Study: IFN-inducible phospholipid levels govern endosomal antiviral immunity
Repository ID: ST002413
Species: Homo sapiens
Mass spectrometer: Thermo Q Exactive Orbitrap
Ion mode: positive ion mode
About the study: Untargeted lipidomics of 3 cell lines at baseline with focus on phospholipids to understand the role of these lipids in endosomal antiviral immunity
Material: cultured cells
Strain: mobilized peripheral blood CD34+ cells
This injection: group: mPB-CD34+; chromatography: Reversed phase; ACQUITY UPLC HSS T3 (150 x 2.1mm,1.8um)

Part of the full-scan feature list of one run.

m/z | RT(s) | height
578.9034 | 640 | 1.3e4
646.6140 | 640 | 5.4e4
827.7004 | 640 | 3.7e4
179.0478 | 640 | 2.7e4
668.6194 | 640 | 2.1e4
868.6787 | 642 | 3.3e4
296.0679 | 642 | 1.5e4
197.0221 | 642 | 1.1e4
565.5191 | 642 | 2.7e4
605.5119 | 642 | 2.1e4
203.9714 | 642 | 1.5e4
217.0009 | 642 | 1.1e4
268.0609 | 644 | 3.5e4
600.5563 | 644 | 3.4e4
828.7028 | 644 | 2.4e4
823.6667 | 644 | 2.3e4
235.9870 | 644 | 1.7e4
266.1730 | 644 | 1.3e4
177.0800 | 644 | 1.2e4
669.5777 | 644 | 1.2e5
633.5065 | 644 | 6.9e4
306.2040 | 644 | 3.7e4
712.6451 | 644 | 2.9e4
894.6930 | 644 | 2.9e4
698.6293 | 644 | 2.7e4
664.5875 | 644 | 2.6e4
210.0077 | 644 | 2.4e4
383.3160 | 644 | 1.5e4
869.6827 | 644 | 1.5e4
670.6332 | 644 | 1.4e4
231.0753 | 644 | 1.4e4
626.5720 | 644 | 1.3e4
814.6320 | 644 | 1.3e4
295.0703 | 644 | 1.2e4
929.6756 | 644 | 9.6e3
277.9221 | 644 | 9.3e3
540.5354 | 645 | 3.6e4
127.1181 | 645 | 2.5e4
182.1905 | 645 | 1.7e4
211.0125 | 645 | 1.3e4
219.0404 | 645 | 1.1e4
758.6058 | 646 | 5.2e4
202.9737 | 646 | 2.7e4
732.5900 | 646 | 2.1e4
834.6365 | 647 | 1.0e5
304.0378 | 647 | 1.4e4
301.1412 | 647 | 1.2e4
236.0121 | 647 | 1.2e4
313.1434 | 647 | 1.2e4
812.6978 | 648 | 1.2e5
698.2550 | 648 | 9.0e4
808.6208 | 648 | 7.0e4
784.6186 | 648 | 4.0e4
201.9755 | 648 | 3.5e4
758.2215 | 648 | 2.7e4
830.6033 | 648 | 1.8e4
270.0581 | 648 | 1.2e4
299.2583 | 648 | 1.2e4
132.1451 | 648 | 1.2e4
258.0636 | 648 | 1.1e4
654.5670 | 649 | 4.0e4
690.6024 | 649 | 2.9e4
220.9594 | 649 | 1.2e4
444.3800 | 649 | 1.1e4
692.6551 | 649 | 5.4e4
714.6236 | 649 | 2.8e4
700.5723 | 649 | 1.2e4
341.3051 | 651 | 4.2e4
155.2080 | 651 | 2.1e4
227.0014 | 651 | 2.0e4
199.9565 | 651 | 1.6e4
841.7156 | 651 | 1.2e5
640.5877 | 651 | 1.2e5
579.5347 | 651 | 1.1e5
619.5272 | 651 | 9.0e4
828.6470 | 651 | 4.5e4
684.6499 | 651 | 3.8e4
802.6327 | 651 | 3.6e4
854.6611 | 651 | 2.2e4
155.9954 | 651 | 1.1e4
174.1279 | 651 | 1.1e4
706.6821 | 652 | 1.2e5
670.6107 | 652 | 1.1e5
666.6034 | 652 | 2.2e4
605.5505 | 652 | 2.2e4
674.5565 | 652 | 1.9e4
863.6977 | 652 | 1.9e4
664.5714 | 652 | 1.8e4
853.6536 | 652 | 1.5e4
604.6027 | 653 | 6.2e4
644.5956 | 653 | 3.5e4
642.5668 | 653 | 3.4e4
260.1536 | 653 | 1.3e4
674.6455 | 654 | 4.1e4
922.6597 | 654 | 4.0e4
544.4938 | 654 | 2.7e4
169.1630 | 654 | 2.6e4
873.7530 | 654 | 1.8e4
522.5975 | 654 | 1.8e4
798.6819 | 654 | 1.4e4
